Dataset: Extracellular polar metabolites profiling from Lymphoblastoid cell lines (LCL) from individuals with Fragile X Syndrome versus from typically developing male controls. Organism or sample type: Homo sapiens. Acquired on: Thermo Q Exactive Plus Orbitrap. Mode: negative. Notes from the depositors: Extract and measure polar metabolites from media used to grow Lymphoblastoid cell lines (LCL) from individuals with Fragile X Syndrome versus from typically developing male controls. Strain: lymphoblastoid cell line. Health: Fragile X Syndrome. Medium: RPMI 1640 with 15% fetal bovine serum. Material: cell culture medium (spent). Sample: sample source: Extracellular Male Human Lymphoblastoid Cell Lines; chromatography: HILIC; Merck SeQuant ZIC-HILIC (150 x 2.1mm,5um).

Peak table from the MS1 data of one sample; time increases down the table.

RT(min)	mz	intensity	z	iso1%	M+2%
7.35	290.088	3.5e5	-	-	-
7.35	336.914	3.3e5	1	12	95
7.35	248.945	2.8e5	-	-	-
7.35	245.114	1.7e5	1	7	-
7.35	251.739	1.6e5	-	-	-
7.35	228.803	1.5e5	-	-	-
7.35	183.015	1.2e5	-	-	-
7.35	235.800	1.1e5	-	-	-
7.35	256.733	1.0e5	-	-	-
7.35	300.937	8.4e4	-	-	-
7.35	124.014	8.2e4	-	-	-
7.35	234.797	7.5e4	-	-	-
7.35	144.029	7.4e4	-	-	-
7.35	103.039	6.8e4	-	-	-
7.35	236.804	6.5e4	-	-	-
7.35	296.689	5.7e4	-	-	-
7.35	199.018	5.3e4	-	-	-
7.35	299.883	5.3e4	-	-	-
7.35	302.935	4.6e4	-	-	-
7.35	249.881	4.3e4	-	-	-
7.36	254.736	2.1e5	-	-	-
7.36	231.802	1.7e5	-	-	-
7.36	344.913	1.4e5	1	8	63
7.38	339.913	3.4e5	-	-	-
7.38	211.784	3.3e5	-	-	-
7.38	168.017	3.2e5	-	-	-
7.38	341.912	2.9e5	-	-	-
7.38	236.799	2.4e5	-	-	-
7.38	197.021	1.7e5	-	-	-
7.38	250.741	1.0e5	-	-	-
7.38	306.936	1.0e5	-	-	-
7.38	191.019	9.8e4	-	-	-
7.38	293.010	7.2e4	-	-	-
7.38	201.801	7.0e4	-	-	-
7.38	325.897	6.0e4	-	-	-
7.38	303.936	5.9e4	-	-	-
7.38	327.897	5.1e4	-	-	-
7.38	304.935	6.4e4	-	-	-
7.38	326.896	6.3e4	-	-	-
7.40	212.782	3.2e5	-	-	-
7.40	252.739	2.8e5	-	-	-
7.40	471.079	1.5e5	1	18	-
7.40	362.956	1.3e5	1	30	109
7.40	233.799	1.2e5	-	-	-
7.40	353.090	1.1e5	1	12	-
7.40	232.798	1.0e5	-	-	-
7.40	134.943	7.5e4	-	-	-
7.40	328.897	7.3e4	-	-	-
7.40	213.781	7.1e4	-	-	-
7.40	361.960	6.7e4	-	-	-
7.40	298.686	6.2e4	-	-	-
7.40	343.910	6.1e4	-	-	-
7.40	290.991	5.7e4	-	-	-
7.40	322.898	5.6e4	-	-	-
7.40	285.034	4.8e4	-	-	-
7.40	305.936	4.7e4	-	-	-
7.41	282.033	4.0e5	-	-	-
7.41	470.083	6.9e4	-	-	-
7.41	285.027	4.6e4	-	-	-
7.43	182.824	3.8e5	-	-	-
7.43	361.007	2.8e5	1	13	4
7.43	184.822	1.7e5	-	-	-
7.43	318.010	1.4e5	-	-	-
7.43	150.888	8.4e4	-	-	-
7.43	176.836	6.5e4	-	-	-
7.43	438.985	4.7e4	-	-	-
7.45	180.826	1.8e5	-	-	-
7.45	325.095	1.2e5	-	-	-
7.45	170.832	1.2e5	-	-	-
7.45	199.062	8.2e4	-	-	-
7.45	119.060	8.1e4	-	-	-
7.45	284.033	7.7e4	-	-	-
7.45	244.084	7.6e4	-	-	-
7.45	127.075	7.1e4	-	-	-
7.45	360.011	6.8e4	-	-	-
7.45	406.902	5.1e4	-	-	-
7.45	226.084	4.4e4	-	-	-
7.45	473.095	7.1e4	1	16	-
7.45	226.996	5.7e4	-	-	-
7.45	239.003	4.3e4	-	-	-
7.47	176.858	3.3e5	-	-	-
7.47	179.859	2.7e5	-	-	-
7.47	160.841	1.9e5	-	-	-
7.47	174.838	1.4e5	-	-	-
7.47	232.801	1.2e5	-	-	-
7.47	135.970	7.0e4	-	-	-
7.47	332.859	6.8e4	-	-	-
7.48	262.996	2.3e5	-	-	-
7.50	134.864	3.5e5	-	-	-
7.50	182.861	2.9e5	-	-	-
7.50	260.998	2.6e5	-	-	-
7.50	210.931	2.3e5	-	-	-
7.50	134.888	2.0e5	-	-	-
7.50	179.856	1.6e5	-	-	-
7.50	157.907	1.5e5	-	-	-
7.50	195.010	1.4e5	-	-	-
7.50	238.960	1.1e5	-	-	-
7.50	364.889	1.0e5	-	-	-
7.50	184.858	9.9e4	-	-	-
7.50	312.908	8.8e4	-	-	-
7.50	293.055	7.6e4	-	-	-
7.50	330.919	7.4e4	1	16	-
7.50	366.969	6.1e4	-	-	-
7.50	258.837	6.0e4	-	-	-
7.50	252.838	5.4e4	-	-	-
7.50	259.119	5.3e4	-	-	-
7.50	141.018	4.4e4	-	-	-
7.50	176.071	4.3e4	-	-	-
7.52	193.013	3.8e5	-	-	-
7.52	78.958	2.0e5	-	-	-
7.52	185.082	1.3e5	-	-	-
7.52	172.957	1.2e5	-	-	-
7.52	198.954	1.2e5	-	-	-
7.52	236.963	1.1e5	-	-	-
7.52	118.898	9.9e4	-	-	-
7.52	140.009	9.0e4	-	-	-
7.52	268.901	7.7e4	-	-	-
7.52	133.886	6.6e4	-	-	-
7.52	249.024	5.9e4	-	-	-
7.52	348.927	5.5e4	-	-	-
7.52	346.879	4.7e4	-	-	-
7.53	362.027	7.8e4	-	-	-
7.55	140.871	1.9e5	-	-	-
7.55	180.855	1.7e5	-	-	-
7.55	134.882	1.3e5	-	-	-
7.55	287.042	1.2e5	-	-	-
7.55	272.883	1.1e5	-	-	-
7.55	346.891	1.1e5	1	11	-
7.55	233.924	9.7e4	-	-	-
7.55	158.033	7.7e4	-	-	-
7.55	288.993	6.1e4	-	-	-
7.55	279.089	6.0e4	-	-	-
7.55	314.748	5.3e4	-	-	-
7.55	330.861	4.9e4	-	-	-
7.55	326.759	4.4e4	-	-	-
7.55	363.023	2.5e5	-	-	-
7.55	287.050	7.4e4	-	-	-
7.55	292.892	6.8e4	-	-	-
7.55	286.880	5.6e4	-	-	-
7.55	366.886	4.3e4	1	16	-
7.57	97.003	3.0e5	-	-	-
7.57	182.856	2.6e5	-	-	-
7.57	228.064	2.2e5	-	-	-
7.57	220.101	1.5e5	-	-	-
7.57	112.984	1.5e5	-	-	-
7.57	152.883	1.3e5	-	-	-
7.57	100.925	1.1e5	-	-	-
7.57	116.003	1.1e5	-	-	-
7.57	169.097	9.3e4	-	-	-
7.57	148.859	9.0e4	-	-	-
7.57	234.921	7.7e4	-	-	-
7.57	128.009	6.4e4	-	-	-
7.57	370.869	6.3e4	1	19	-
7.57	238.870	5.7e4	1	20	83
7.57	154.880	5.6e4	-	-	-
7.57	364.971	5.0e4	-	-	-
7.57	246.057	1.9e5	1	6	39
7.59	288.909	2.2e5	-	-	-
7.59	96.921	2.0e5	-	-	-
7.59	267.035	1.9e5	1	6	-
7.59	206.071	1.5e5	-	-	-
7.59	145.061	1.4e5	-	-	-
7.59	150.885	1.3e5	-	-	-
7.59	268.801	1.3e5	-	-	-
7.59	310.902	1.2e5	-	-	-
7.59	181.856	1.1e5	-	-	-
7.59	210.842	1.1e5	-	-	-
7.59	221.049	1.0e5	-	-	-
7.59	270.798	9.7e4	-	-	-
7.59	475.111	9.4e4	1	19	-
7.59	287.911	8.7e4	-	-	-
7.59	154.873	8.2e4	-	-	-
7.59	266.804	7.4e4	-	-	-
7.59	258.921	7.2e4	-	-	-
7.59	474.114	5.7e4	-	-	-
7.59	288.877	5.7e4	-	-	-
7.59	377.086	5.2e4	-	-	-
7.59	302.953	5.0e4	-	-	-
7.59	272.795	4.7e4	-	-	-
7.59	237.871	4.7e4	-	-	-
7.59	156.870	4.7e4	-	-	-
7.59	270.898	4.5e4	-	-	-
7.59	256.836	4.3e4	-	-	-
7.59	306.951	4.3e4	-	-	-
7.60	313.041	6.1e4	-	-	-
7.60	266.039	4.9e4	-	-	-
7.62	146.862	4.0e5	-	-	-
7.62	209.066	3.1e5	-	-	-
7.62	343.928	2.3e5	-	-	-
7.62	88.003	1.8e5	-	-	-
7.62	217.037	1.7e5	-	-	-
7.62	136.862	1.3e5	-	-	-
7.62	158.081	9.6e4	-	-	-
7.62	230.061	8.6e4	1	12	-
7.62	122.024	5.4e4	-	-	-
7.62	441.000	5.3e4	-	-	-
7.62	223.027	4.9e4	-	-	-
7.62	244.067	4.6e4	-	-	-
7.62	314.905	4.5e4	-	-	-
7.64	342.927	2.9e5	-	-	-
7.64	170.828	2.7e5	-	-	-
7.64	370.140	2.1e5	-	-	-
7.64	155.910	2.0e5	-	-	-
7.64	346.930	1.6e5	-	-	-
7.64	112.014	1.3e5	-	-	-
7.64	280.104	9.8e4	-	-	-
7.64	399.131	9.0e4	1	10	-
7.64	140.045	8.8e4	-	-	-
7.64	239.077	8.6e4	-	-	-
7.64	160.062	7.8e4	-	-	-
7.64	308.951	7.2e4	-	-	-
7.64	172.829	6.4e4	-	-	-
7.64	154.061	5.8e4	-	-	-
7.64	263.089	5.3e4	-	-	-
7.64	220.083	5.0e4	-	-	-
7.65	326.065	3.5e5	1	16	29
7.65	305.952	4.5e4	-	-	-
7.67	341.928	3.0e5	-	-	-
7.67	338.929	2.5e5	1	6	94
7.67	134.899	2.3e5	-	-	-
7.67	169.831	2.1e5	-	-	-
7.67	116.034	1.8e5	-	-	-
7.67	232.801	1.5e5	-	-	-
7.67	250.093	1.4e5	-	-	-
7.67	230.067	5.6e4	-	-	-
7.67	261.134	5.3e4	-	-	-
7.69	230.801	2.4e5	-	-	-
7.69	204.800	2.3e5	-	-	-
7.69	234.802	2.0e5	-	-	-
7.69	169.834	1.9e5	-	-	-
7.69	171.831	1.3e5	-	-	-
7.69	156.865	1.2e5	-	-	-
7.69	342.913	9.2e4	-	-	-
7.69	192.066	8.5e4	-	-	-
7.69	134.844	8.4e4	-	-	-
7.69	238.801	8.0e4	-	-	-
7.69	238.796	7.5e4	-	-	-
7.69	471.955	6.7e4	-	-	-
7.69	338.912	6.7e4	-	-	-
7.69	134.944	6.5e4	-	-	-
7.69	336.914	6.0e4	-	-	-
7.69	339.913	5.7e4	-	-	-
7.69	237.797	5.4e4	-	-	-
7.69	137.023	5.3e4	-	-	-
7.69	191.857	5.2e4	-	-	-
7.69	248.044	5.2e4	-	-	-
7.69	162.077	4.9e4	-	-	-
7.69	260.114	4.5e4	-	-	-
7.69	341.913	4.3e4	-	-	-
7.71	195.810	3.8e5	-	-	-
7.71	71.012	3.5e5	-	-	-
7.71	136.897	2.5e5	-	-	-
7.71	199.804	2.3e5	-	-	-
7.71	154.868	2.1e5	-	-	-
7.71	157.862	1.5e5	-	-	-
7.71	172.841	1.2e5	-	-	-
7.71	142.050	1.1e5	-	-	-
7.71	200.057	9.3e4	-	-	-
7.71	205.072	9.1e4	-	-	-
7.71	138.895	8.2e4	-	-	-
7.71	165.077	7.5e4	-	-	-
7.71	120.019	7.3e4	-	-	-
7.71	151.873	7.3e4	-	-	-
7.71	127.050	7.2e4	-	-	-
7.71	135.066	6.8e4	-	-	-
7.71	132.019	6.5e4	-	-	-
7.71	227.069	6.2e4	-	-	-
7.71	144.065	6.1e4	-	-	-
7.71	239.115	4.6e4	-	-	-
7.74	117.927	3.2e5	-	-	-
7.74	298.070	1.5e5	-	-	-
7.74	280.997	1.3e5	1	7	-
7.74	178.050	1.1e5	-	-	-
7.74	105.018	1.0e5	-	-	-
7.74	128.870	8.1e4	-	-	-
7.74	213.185	7.3e4	-	-	-
7.74	201.801	5.7e4	-	-	-
7.76	90.932	2.4e5	-	-	-
7.76	293.010	1.3e5	-	-	-
7.76	187.097	1.2e5	-	-	-
7.76	100.984	9.1e4	-	-	-
7.76	255.822	7.7e4	-	-	-
7.76	258.982	6.8e4	-	-	-
7.76	260.980	6.4e4	-	-	-
7.76	257.819	5.9e4	-	-	-
7.76	89.050	5.7e4	-	-	-
7.76	185.117	5.5e4	-	-	-
7.76	89.028	5.5e4	-	-	-
7.76	74.992	5.1e4	-	-	-
7.76	306.994	5.1e4	-	-	-
7.76	295.007	5.0e4	-	-	-
7.79	162.892	6.5e4	-	-	-
7.79	176.009	5.7e4	-	-	-
7.79	330.081	5.0e4	-	-	-
7.79	246.922	7.1e4	-	-	-
7.79	248.919	4.7e4	-	-	-
7.81	368.124	2.8e5	-	-	-
7.81	245.125	1.3e5	-	-	-
7.81	397.116	8.2e4	-	-	-
7.81	103.039	6.3e4	-	-	-
7.81	146.965	6.2e4	-	-	-
7.81	91.930	5.2e4	-	-	-
7.81	146.024	4.5e4	-	-	-
7.83	90.922	7.6e4	-	-	-
7.83	199.073	6.7e4	-	-	-
7.83	170.045	5.4e4	-	-	-
7.83	182.046	5.3e4	-	-	-
7.83	123.044	5.1e4	-	-	-
7.83	156.894	4.8e4	-	-	-
7.83	110.974	4.7e4	-	-	-
7.86	74.023	3.1e5	-	-	-
7.86	147.040	1.9e5	-	-	-
7.86	259.091	1.6e5	-	-	-
7.86	427.126	1.1e5	1	22	-
7.86	300.039	1.0e5	-	-	-
7.86	203.103	8.6e4	-	-	-
7.86	302.073	8.0e4	-	-	-
7.86	153.016	6.6e4	-	-	-
7.86	231.006	4.8e4	-	-	-
7.86	233.991	4.8e4	-	-	-
7.88	200.053	1.2e5	-	-	-
7.88	200.093	1.2e5	-	-	-
7.88	463.093	1.2e5	-	-	-
7.88	158.071	8.1e4	-	-	-
7.88	192.911	6.8e4	-	-	-
7.88	164.082	6.5e4	-	-	-
7.88	117.054	6.1e4	-	-	-
7.88	158.126	6.1e4	-	-	-
7.88	155.035	6.1e4	-	-	-
7.88	158.035	6.0e4	-	-	-
7.88	162.030	5.9e4	-	-	-
7.88	199.062	5.8e4	-	-	-
7.88	197.054	5.8e4	-	-	-
7.88	360.123	4.3e4	-	-	-
7.91	83.012	2.3e5	-	-	-
7.91	194.049	2.2e5	-	-	-
7.91	213.089	1.5e5	-	-	-
7.91	183.067	1.1e5	-	-	-
7.91	108.038	1.0e5	-	-	-
7.91	152.045	9.8e4	-	-	-
7.91	150.055	7.5e4	-	-	-
7.91	178.061	7.4e4	-	-	-
7.91	96.055	6.6e4	-	-	-
7.91	98.035	5.8e4	-	-	-
7.91	204.088	5.8e4	-	-	-
7.91	140.071	5.2e4	-	-	-
7.91	142.040	5.1e4	-	-	-
7.93	135.970	1.0e5	-	-	-
7.93	92.928	9.5e4	-	-	-
7.93	72.008	8.5e4	-	-	-
7.93	356.959	7.6e4	-	-	-
7.93	292.104	6.8e4	-	-	-
7.93	172.957	6.3e4	-	-	-
7.93	115.002	6.1e4	-	-	-
7.93	91.930	5.1e4	-	-	-
7.93	153.029	4.8e4	-	-	-
7.93	116.923	4.6e4	-	-	-
7.93	277.074	5.8e4	-	-	-
7.95	194.045	2.4e5	-	-	-
7.95	96.976	1.9e5	-	-	-
7.95	271.091	1.1e5	-	-	-
7.95	141.016	8.9e4	-	-	-
7.95	205.052	6.2e4	-	-	-
7.96	306.100	1.0e5	-	-	-
7.98	353.090	2.4e5	1	13	-
7.98	139.983	1.6e5	-	-	-
7.98	282.033	1.0e5	-	-	-
7.98	352.093	7.5e4	-	-	-
7.98	152.044	5.3e4	-	-	-
8.00	114.933	3.4e5	-	-	-
8.00	212.053	2.1e5	-	-	-
8.00	217.119	1.4e5	-	-	-
8.00	239.140	1.2e5	-	-	-
8.00	307.084	1.1e5	-	-	-
8.00	138.019	6.2e4	-	-	-
8.00	141.066	5.4e4	-	-	-
8.00	226.109	5.3e4	-	-	-
8.00	364.094	5.2e4	-	-	-
8.00	94.037	5.1e4	-	-	-
8.00	222.062	4.6e4	-	-	-
8.00	271.102	4.4e4	-	-	-
8.01	283.091	1.5e5	-	-	-
8.03	81.044	4.0e5	-	-	-
8.03	108.019	3.9e5	-	-	-
8.03	162.066	3.7e5	-	-	-
8.03	202.073	3.7e5	-	-	-
8.03	172.062	3.6e5	-	-	-
8.03	283.030	3.5e5	-	-	-
8.03	177.077	3.5e5	-	-	-
8.03	93.008	3.4e5	-	-	-
8.03	110.035	3.3e5	-	-	-
8.03	198.078	3.2e5	-	-	-
8.03	189.077	3.2e5	-	-	-
8.03	121.039	3.1e5	-	-	-
8.03	187.062	2.9e5	-	-	-
8.03	160.051	2.9e5	-	-	-
8.03	144.056	2.9e5	-	-	-
8.03	149.045	2.9e5	-	-	-
8.03	173.082	2.8e5	-	-	-
8.03	173.046	2.7e5	-	-	-
